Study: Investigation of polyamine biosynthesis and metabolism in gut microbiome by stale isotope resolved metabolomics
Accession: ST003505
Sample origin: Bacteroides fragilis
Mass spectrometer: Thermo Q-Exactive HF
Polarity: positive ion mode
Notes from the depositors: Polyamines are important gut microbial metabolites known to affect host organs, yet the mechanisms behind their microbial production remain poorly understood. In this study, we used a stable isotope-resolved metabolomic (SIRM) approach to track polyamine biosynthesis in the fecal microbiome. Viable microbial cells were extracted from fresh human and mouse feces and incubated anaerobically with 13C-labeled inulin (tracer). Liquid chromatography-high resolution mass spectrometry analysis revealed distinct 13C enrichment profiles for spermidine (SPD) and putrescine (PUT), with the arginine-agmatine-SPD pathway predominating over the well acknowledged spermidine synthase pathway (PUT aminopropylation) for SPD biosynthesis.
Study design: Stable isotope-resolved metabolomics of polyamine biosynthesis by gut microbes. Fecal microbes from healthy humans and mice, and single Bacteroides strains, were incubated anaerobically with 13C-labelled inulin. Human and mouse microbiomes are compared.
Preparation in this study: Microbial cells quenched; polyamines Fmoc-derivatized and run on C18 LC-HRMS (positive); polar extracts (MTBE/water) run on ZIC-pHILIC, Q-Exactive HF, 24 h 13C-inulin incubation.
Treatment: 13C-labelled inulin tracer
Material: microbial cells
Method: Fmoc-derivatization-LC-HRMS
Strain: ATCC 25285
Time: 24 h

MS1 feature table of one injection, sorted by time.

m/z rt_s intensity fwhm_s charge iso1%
341.2685 889 1.9e6 10 1 22
269.2838 889 1.0e6 9 - -
140.0682 889 1.1e6 28 - -
83.0609 890 5.5e6 2 - -
239.2369 890 1.9e6 9 1 17
450.3789 890 1.0e6 9 1 24
453.3111 891 7.0e6 10 1 32
258.2065 891 6.3e6 13 - -
112.0873 891 5.0e6 13 - -
126.1028 891 4.9e6 12 - -
474.2406 891 4.5e6 15 1 35
111.0920 891 4.5e6 8 1 6
97.0765 891 4.2e6 8 - -
118.0865 891 4.1e6 31 - -
87.0922 891 4.0e6 5 - -
393.2197 891 3.9e6 18 - -
153.1135 891 3.3e6 13 - -
128.1183 891 2.9e6 2 - -
180.0889 891 2.4e6 17 - -
155.1291 891 2.0e6 2 - -
165.1136 891 1.9e6 12 - -
138.1026 891 1.8e6 9 - -
167.1291 891 1.7e6 2 - -
114.1029 891 1.7e6 7 - -
140.1183 891 1.3e6 5 - -
396.2237 891 1.3e6 14 - -
137.0822 891 1.2e6 14 - -
109.0764 891 1.2e6 13 - -
142.0976 891 1.1e6 13 - -
128.0820 891 1.1e6 17 - -
178.1088 891 1.1e6 12 - -
150.1026 891 1.0e6 10 - -
194.1401 891 9.2e5 7 - -
169.1448 891 8.4e5 2 - -
181.1084 891 8.2e5 17 - -
180.1244 891 8.1e5 7 - -
438.2913 891 1.6e6 13 1 24
216.2234 892 3.7e6 17 1 13
502.3444 892 2.6e6 8 1 31
215.2200 893 7.8e6 15 - -
395.2203 893 5.7e6 18 - -
437.2881 893 5.1e6 12 - -
556.4935 893 2.0e6 11 - -
259.2100 893 1.1e6 12 - -
369.3919 893 1.1e6 29 - -
394.2233 893 9.0e5 20 - -
542.3267 894 1.3e6 12 1 43
123.0793 895 6.5e6 8 1 7
569.2413 895 6.3e6 2 1 36
341.3162 895 5.2e6 3 1 21
81.0454 895 4.4e6 3 - -
256.2636 895 4.3e6 2 1 16
151.0979 895 4.0e6 12 - -
101.0714 895 3.5e6 5 - -
413.2663 895 3.5e6 18 1 29
163.0979 895 3.5e6 5 1 7
85.0402 895 3.5e6 4 - -
354.3354 895 3.5e6 5 1 22
140.0819 895 3.2e6 5 - -
122.0715 895 3.0e6 4 - -
99.0558 895 3.0e6 4 - -
555.2255 895 2.9e6 2 1 43
98.0717 895 2.1e6 12 - -
336.3264 895 2.1e6 2 - -
113.0713 895 2.0e6 4 - -
82.0532 895 2.0e6 5 - -
192.1244 895 1.9e6 8 - -
585.2149 895 1.9e6 5 1 33
338.3225 895 1.8e6 7 - -
352.3210 895 1.8e6 4 - -
103.0870 895 1.7e6 4 - -
325.1912 895 1.6e6 2 - -
115.0869 895 1.4e6 4 - -
178.0777 895 1.4e6 11 1 22
217.1198 895 1.3e6 2 - -
121.0651 895 1.1e6 18 - -
129.1024 895 1.1e6 2 - -
298.2740 895 1.1e6 14 - -
337.1548 895 1.0e6 3 - -
351.1706 895 9.9e5 2 - -
84.0562 895 9.4e5 5 - -
176.0931 895 8.5e5 14 - -
100.0636 895 8.5e5 4 - -
571.1994 895 8.5e5 4 - -
126.0664 895 8.3e5 5 - -
136.0870 895 1.7e6 13 - -
149.0823 896 1.6e6 16 - -
368.3887 897 4.0e6 33 - -
111.0205 897 3.6e6 5 - -
476.3287 897 2.8e6 15 1 31
404.3158 897 1.4e6 12 - -
582.5819 897 1.1e6 18 - -
523.4722 897 4.1e6 25 - -
299.2582 897 2.4e6 26 1 23
422.3031 897 2.3e6 12 1 25
563.4646 898 1.0e6 19 - -
524.4757 899 1.5e6 22 - -
538.3529 899 9.4e5 22 - -
122.0715 900 1.4e6 5 - -
99.5127 901 1.6e6 10 - -
